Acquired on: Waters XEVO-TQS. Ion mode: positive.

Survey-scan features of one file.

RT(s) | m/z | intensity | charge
202 | 427.889 | 1.8e7 | -
202 | 329.967 | 1.8e7 | -
202 | 427.700 | 1.6e7 | -
202 | 330.597 | 1.5e7 | -
202 | 429.717 | 1.5e7 | -
210 | 471.807 | 1.3e7 | -
212 | 403.567 | 1.5e7 | -
214 | 221.891 | 1.7e7 | -
214 | 485.606 | 1.7e7 | -
214 | 472.563 | 1.6e7 | -
214 | 500.035 | 1.4e7 | -
216 | 430.473 | 2.8e7 | -
216 | 430.284 | 2.6e7 | -
216 | 430.536 | 2.5e7 | -
216 | 366.327 | 2.1e7 | -
216 | 430.725 | 1.9e7 | -
216 | 366.138 | 1.8e7 | -
216 | 472.185 | 1.8e7 | -
216 | 472.122 | 1.6e7 | -
216 | 366.012 | 1.6e7 | -
216 | 500.098 | 1.5e7 | -
216 | 365.885 | 1.5e7 | -
216 | 366.705 | 1.4e7 | -
216 | 499.972 | 1.4e7 | -
216 | 499.909 | 1.3e7 | -
216 | 422.407 | 1.3e7 | -
216 | 422.470 | 1.3e7 | -
218 | 401.677 | 2.1e7 | -
218 | 472.500 | 1.8e7 | -
218 | 403.315 | 1.8e7 | -
218 | 471.933 | 1.5e7 | -
220 | 403.378 | 1.9e7 | -
220 | 403.000 | 1.9e7 | -
222 | 408.419 | 2.3e7 | -
222 | 472.311 | 1.8e7 | -
222 | 472.248 | 1.8e7 | -
224 | 408.293 | 2.5e7 | -
224 | 429.906 | 2.4e7 | -
224 | 408.482 | 2.1e7 | -
224 | 472.374 | 2.1e7 | -
224 | 408.545 | 1.9e7 | -
224 | 366.201 | 1.8e7 | -
226 | 430.158 | 2.9e7 | 2
226 | 430.095 | 2.6e7 | -
226 | 430.410 | 2.6e7 | -
226 | 402.748 | 2.5e7 | 2
226 | 430.032 | 2.5e7 | -
226 | 430.599 | 2.4e7 | -
226 | 429.969 | 2.3e7 | -
226 | 429.843 | 2.1e7 | -
226 | 366.264 | 2.0e7 | -
226 | 429.780 | 1.9e7 | -
226 | 403.441 | 1.8e7 | -
226 | 403.126 | 1.8e7 | -
226 | 366.075 | 1.7e7 | -
228 | 239.600 | 2.0e7 | -
228 | 403.063 | 1.9e7 | -
228 | 402.874 | 1.7e7 | -
228 | 471.870 | 1.5e7 | -
230 | 408.356 | 2.4e7 | -
230 | 362.987 | 2.4e7 | -
230 | 408.104 | 2.1e7 | -
230 | 408.041 | 2.0e7 | -
230 | 407.852 | 1.9e7 | -
232 | 407.978 | 2.3e7 | -
232 | 408.167 | 2.2e7 | -
232 | 407.789 | 1.8e7 | -
234 | 408.230 | 2.2e7 | -
234 | 407.915 | 2.0e7 | -
236 | 389.074 | 2.8e7 | -
236 | 389.578 | 2.5e7 | -
236 | 359.521 | 2.1e7 | -
236 | 269.282 | 2.1e7 | -
236 | 269.534 | 1.7e7 | -
238 | 363.365 | 2.6e7 | -
238 | 363.428 | 2.6e7 | -
238 | 363.113 | 2.6e7 | 2
238 | 363.491 | 2.5e7 | -
238 | 363.050 | 2.5e7 | -
238 | 363.176 | 2.5e7 | -
238 | 363.554 | 2.4e7 | -
238 | 269.156 | 2.4e7 | -
238 | 374.770 | 1.6e7 | -
240 | 267.643 | 2.9e7 | -
240 | 269.408 | 2.3e7 | -
240 | 269.345 | 2.3e7 | -
240 | 269.219 | 2.2e7 | -
240 | 269.471 | 2.2e7 | -
240 | 331.417 | 1.6e7 | -
242 | 335.576 | 2.8e7 | -
242 | 331.480 | 2.2e7 | -
242 | 91.427 | 2.0e7 | -
242 | 241.616 | 2.0e7 | -
246 | 211.681 | 2.6e7 | -
246 | 212.564 | 2.2e7 | -
248 | 374.014 | 2.8e7 | -
248 | 373.951 | 2.8e7 | -
248 | 373.825 | 2.4e7 | -
248 | 373.762 | 2.2e7 | -
248 | 330.345 | 1.9e7 | -
250 | 373.888 | 2.6e7 | -
250 | 374.581 | 2.5e7 | -
250 | 347.233 | 2.1e7 | -
250 | 347.296 | 2.1e7 | -
250 | 347.359 | 2.1e7 | -
250 | 373.699 | 2.0e7 | -
250 | 330.282 | 2.0e7 | -
250 | 347.422 | 1.9e7 | -
250 | 330.471 | 1.8e7 | -
250 | 347.485 | 1.8e7 | -
250 | 330.597 | 1.8e7 | -
252 | 330.408 | 1.9e7 | -
252 | 368.280 | 1.9e7 | -
254 | 318.435 | 2.9e7 | -
254 | 318.372 | 2.7e7 | -
254 | 317.805 | 2.6e7 | -
254 | 375.968 | 2.5e7 | -
254 | 318.498 | 2.4e7 | -
254 | 317.742 | 2.1e7 | -
254 | 368.217 | 1.9e7 | -
254 | 368.154 | 1.9e7 | -
256 | 376.409 | 2.9e7 | -
256 | 358.513 | 2.8e7 | -
256 | 358.009 | 2.8e7 | -
256 | 358.576 | 2.8e7 | -
256 | 318.120 | 2.7e7 | -
256 | 357.946 | 2.6e7 | -
256 | 375.905 | 2.6e7 | -
256 | 376.220 | 2.6e7 | -
256 | 317.868 | 2.6e7 | -
256 | 376.472 | 2.5e7 | -
256 | 376.157 | 2.4e7 | -
256 | 376.346 | 2.4e7 | -
256 | 376.031 | 2.4e7 | -
256 | 376.094 | 2.4e7 | -
256 | 376.535 | 2.3e7 | -
256 | 347.611 | 2.2e7 | -
256 | 375.842 | 2.2e7 | -
256 | 357.883 | 2.0e7 | -
256 | 375.779 | 1.8e7 | -
258 | 317.994 | 2.7e7 | -
258 | 376.283 | 2.5e7 | -
258 | 357.820 | 2.1e7 | -
258 | 330.219 | 2.0e7 | -
260 | 320.326 | 2.8e7 | -
260 | 320.137 | 2.8e7 | -
260 | 320.389 | 2.7e7 | -
260 | 319.948 | 2.5e7 | -
260 | 320.515 | 2.4e7 | -
260 | 319.822 | 2.2e7 | -
262 | 261.405 | 2.8e7 | -
262 | 260.522 | 2.8e7 | -
262 | 320.452 | 2.7e7 | -
262 | 320.200 | 2.7e7 | -
262 | 320.074 | 2.7e7 | -
262 | 320.263 | 2.6e7 | -
262 | 430.536 | 2.6e7 | -
262 | 429.906 | 2.6e7 | -
262 | 429.969 | 2.5e7 | -
262 | 320.011 | 2.5e7 | -
262 | 319.885 | 2.5e7 | -
262 | 319.759 | 2.1e7 | -
262 | 461.222 | 1.9e7 | -
264 | 430.158 | 2.9e7 | -
264 | 430.473 | 2.9e7 | -
264 | 430.032 | 2.8e7 | -
264 | 430.095 | 2.7e7 | 2
264 | 430.284 | 2.7e7 | -
264 | 430.410 | 2.6e7 | -
264 | 429.843 | 2.5e7 | -
264 | 429.780 | 2.3e7 | -
264 | 401.677 | 2.1e7 | -
264 | 402.748 | 1.7e7 | -
266 | 347.044 | 1.7e7 | -
270 | 461.033 | 2.1e7 | -
272 | 461.159 | 2.0e7 | -
272 | 461.096 | 1.9e7 | -
272 | 461.348 | 1.6e7 | -
274 | 327.510 | 1.4e7 | -
276 | 124.644 | 2.8e7 | -
276 | 125.400 | 2.4e7 | -
276 | 124.580 | 1.7e7 | -
282 | 369.036 | 2.5e7 | -
282 | 369.414 | 2.3e7 | -
284 | 369.162 | 2.7e7 | -
284 | 369.351 | 2.7e7 | -
284 | 369.477 | 2.6e7 | -
284 | 369.288 | 2.5e7 | -
284 | 369.099 | 2.4e7 | -
284 | 369.225 | 2.2e7 | -
284 | 111.281 | 1.6e7 | -
284 | 111.218 | 1.5e7 | -
286 | 111.092 | 1.8e7 | -
286 | 111.029 | 1.7e7 | -
286 | 111.155 | 1.6e7 | -
286 | 110.966 | 1.6e7 | -
286 | 244.893 | 1.3e7 | -
286 | 279.113 | 1.2e7 | -
288 | 110.840 | 1.6e7 | -
288 | 110.903 | 1.5e7 | -
288 | 110.777 | 1.5e7 | -
288 | 96.532 | 1.2e7 | -
290 | 97.415 | 2.6e7 | -
292 | 267.643 | 1.3e7 | -
298 | 278.987 | 1.1e7 | -
302 | 123.572 | 2.9e7 | -
302 | 124.391 | 2.8e7 | -
304 | 82.540 | 1.6e7 | -
304 | 87.141 | 1.5e7 | -
308 | 325.682 | 9.4e6 | -
314 | 347.485 | 9.9e6 | -
314 | 408.104 | 8.6e6 | -
316 | 408.293 | 1.1e7 | -
316 | 408.482 | 1.1e7 | -
316 | 408.356 | 1.1e7 | -
316 | 408.419 | 1.0e7 | -
316 | 348.620 | 9.3e6 | -
316 | 402.748 | 8.4e6 | -
316 | 375.968 | 7.5e6 | -
318 | 318.120 | 8.4e6 | -
322 | 331.417 | 1.4e7 | -
322 | 331.354 | 1.3e7 | -
322 | 318.057 | 8.5e6 | -
322 | 306.651 | 7.4e6 | -
324 | 268.715 | 1.0e7 | -
324 | 267.643 | 1.0e7 | -
324 | 278.987 | 9.3e6 | -
324 | 278.609 | 7.9e6 | -
326 | 279.302 | 8.5e6 | -
326 | 97.289 | 7.4e6 | -
328 | 376.283 | 7.7e6 | -
330 | 113.677 | 9.7e6 | -
330 | 376.409 | 8.7e6 | -
338 | 408.545 | 8.1e6 | -
340 | 408.797 | 8.5e6 | -
340 | 318.309 | 6.9e6 | -
344 | 114.937 | 1.2e7 | -
344 | 115.126 | 1.1e7 | -
344 | 114.748 | 1.0e7 | -
344 | 114.496 | 8.4e6 | -
344 | 373.762 | 7.2e6 | -
344 | 374.707 | 5.9e6 | -
346 | 290.771 | 2.1e7 | -
346 | 206.955 | 2.0e7 | -
346 | 290.834 | 2.0e7 | -
346 | 207.018 | 2.0e7 | -
346 | 290.897 | 2.0e7 | -
346 | 122.879 | 1.9e7 | -
346 | 291.023 | 1.9e7 | -
346 | 206.703 | 1.9e7 | -
346 | 206.829 | 1.9e7 | -
346 | 290.645 | 1.9e7 | -
346 | 112.983 | 1.9e7 | -
346 | 290.960 | 1.9e7 | -
346 | 290.519 | 1.8e7 | -
346 | 206.892 | 1.8e7 | -
346 | 113.046 | 1.8e7 | -
346 | 290.708 | 1.8e7 | -
346 | 112.794 | 1.8e7 | -
346 | 112.605 | 1.8e7 | -
346 | 206.639 | 1.8e7 | -
346 | 112.542 | 1.8e7 | -
346 | 122.942 | 1.8e7 | -
346 | 207.081 | 1.8e7 | -
346 | 122.816 | 1.8e7 | -
346 | 122.690 | 1.7e7 | -
346 | 290.582 | 1.7e7 | -
346 | 112.668 | 1.7e7 | -
346 | 206.513 | 1.7e7 | -
346 | 123.068 | 1.7e7 | -
346 | 206.576 | 1.7e7 | -
346 | 112.479 | 1.7e7 | -
346 | 206.766 | 1.6e7 | -
346 | 122.753 | 1.6e7 | -
346 | 290.456 | 1.6e7 | -
346 | 123.131 | 1.6e7 | -
346 | 113.172 | 1.6e7 | -
346 | 290.393 | 1.6e7 | -
346 | 122.627 | 1.5e7 | -
346 | 290.330 | 1.5e7 | -
346 | 291.086 | 1.5e7 | -
346 | 123.005 | 1.5e7 | -
346 | 207.144 | 1.5e7 | -
346 | 206.450 | 1.5e7 | -
346 | 122.564 | 1.5e7 | -
346 | 122.501 | 1.4e7 | -
346 | 123.194 | 1.3e7 | -
346 | 290.267 | 1.3e7 | -
346 | 112.416 | 1.2e7 | -
346 | 114.811 | 1.2e7 | -
346 | 114.874 | 1.2e7 | -
346 | 280.751 | 1.1e7 | -
346 | 114.685 | 1.0e7 | -
346 | 115.063 | 1.0e7 | -
346 | 115.000 | 1.0e7 | -
346 | 280.814 | 9.5e6 | -
346 | 280.688 | 9.1e6 | -
346 | 113.235 | 8.9e6 | -
346 | 280.940 | 8.9e6 | -
346 | 280.562 | 8.6e6 | -
346 | 281.003 | 8.1e6 | -
346 | 112.353 | 7.8e6 | -
348 | 112.920 | 2.0e7 | -
348 | 112.857 | 1.9e7 | -
348 | 112.731 | 1.9e7 | -
348 | 113.109 | 1.7e7 | -
348 | 114.559 | 9.7e6 | -
348 | 114.622 | 9.2e6 | -
356 | 318.183 | 6.9e6 | -
356 | 376.283 | 6.3e6 | -
356 | 327.636 | 6.0e6 | -
356 | 278.924 | 6.0e6 | -
358 | 408.545 | 7.9e6 | -
358 | 318.120 | 7.7e6 | -
358 | 327.573 | 7.3e6 | -
358 | 408.482 | 6.8e6 | -
358 | 318.246 | 6.6e6 | -
358 | 381.135 | 6.1e6 | -
360 | 317.931 | 5.7e6 | -
362 | 164.224 | 1.0e7 | -
362 | 163.972 | 1.0e7 | -
362 | 164.287 | 1.0e7 | -
362 | 164.098 | 9.9e6 | -
362 | 163.846 | 9.4e6 | -
362 | 164.161 | 9.4e6 | -
362 | 499.027 | 9.0e6 | -
362 | 164.350 | 8.6e6 | -
364 | 163.783 | 9.3e6 | -
364 | 498.964 | 9.3e6 | -
364 | 498.838 | 8.7e6 | -
364 | 498.901 | 8.1e6 | -
364 | 498.712 | 7.9e6 | 2
364 | 163.720 | 7.5e6 | -
366 | 163.909 | 8.8e6 | -
366 | 498.586 | 7.3e6 | -
368 | 408.923 | 1.1e7 | -
368 | 499.153 | 7.4e6 | -
370 | 164.035 | 1.3e7 | -
370 | 409.049 | 1.2e7 | -
370 | 408.986 | 1.1e7 | 2
370 | 408.797 | 1.0e7 | -
372 | 408.671 | 1.2e7 | -
376 | 319.507 | 2.9e7 | -
376 | 319.570 | 2.8e7 | -
376 | 320.326 | 2.8e7 | -
376 | 413.397 | 2.7e7 | -
376 | 281.570 | 2.6e7 | -
376 | 282.390 | 2.3e7 | -
376 | 114.370 | 2.3e7 | -
376 | 319.444 | 2.2e7 | -
376 | 115.000 | 1.1e7 | -
376 | 114.748 | 1.1e7 | -
376 | 115.063 | 9.7e6 | -
382 | 240.986 | 9.6e6 | -
382 | 363.113 | 8.8e6 | -
384 | 430.095 | 8.2e6 | -
386 | 280.751 | 1.2e7 | -
386 | 280.940 | 1.1e7 | -
386 | 408.608 | 1.1e7 | -
386 | 280.814 | 1.0e7 | -
386 | 281.003 | 1.0e7 | -
386 | 363.428 | 8.8e6 | -
386 | 373.825 | 8.6e6 | -
386 | 499.027 | 8.6e6 | -
386 | 488.756 | 8.6e6 | -
386 | 498.964 | 7.2e6 | -
386 | 429.843 | 7.1e6 | -
386 | 460.907 | 6.7e6 | -
386 | 499.279 | 6.6e6 | -
388 | 374.329 | 1.0e7 | -
388 | 240.734 | 9.9e6 | -
388 | 241.364 | 8.3e6 | -
388 | 348.620 | 8.2e6 | -
388 | 241.049 | 7.9e6 | -
390 | 409.238 | 1.1e7 | -
390 | 409.112 | 1.1e7 | -
390 | 374.203 | 1.0e7 | -
390 | 374.077 | 1.0e7 | -
390 | 279.113 | 9.4e6 | -
390 | 430.347 | 8.6e6 | -
390 | 241.112 | 8.5e6 | -
390 | 241.175 | 8.5e6 | -
390 | 430.221 | 8.2e6 | -
390 | 241.238 | 8.1e6 | -
390 | 498.901 | 7.7e6 | -
390 | 389.578 | 7.4e6 | -
390 | 376.283 | 7.1e6 | -
392 | 90.671 | 1.2e7 | -
392 | 388.822 | 1.1e7 | -
392 | 389.389 | 1.0e7 | -
392 | 408.923 | 1.0e7 | -
392 | 363.302 | 9.0e6 | -
392 | 374.014 | 8.8e6 | -
392 | 91.364 | 8.5e6 | -
392 | 409.490 | 7.5e6 | -
392 | 268.652 | 7.3e6 | -
392 | 212.059 | 7.3e6 | -
394 | 348.116 | 1.2e7 | -
394 | 408.545 | 1.0e7 | -
394 | 90.608 | 9.7e6 | -
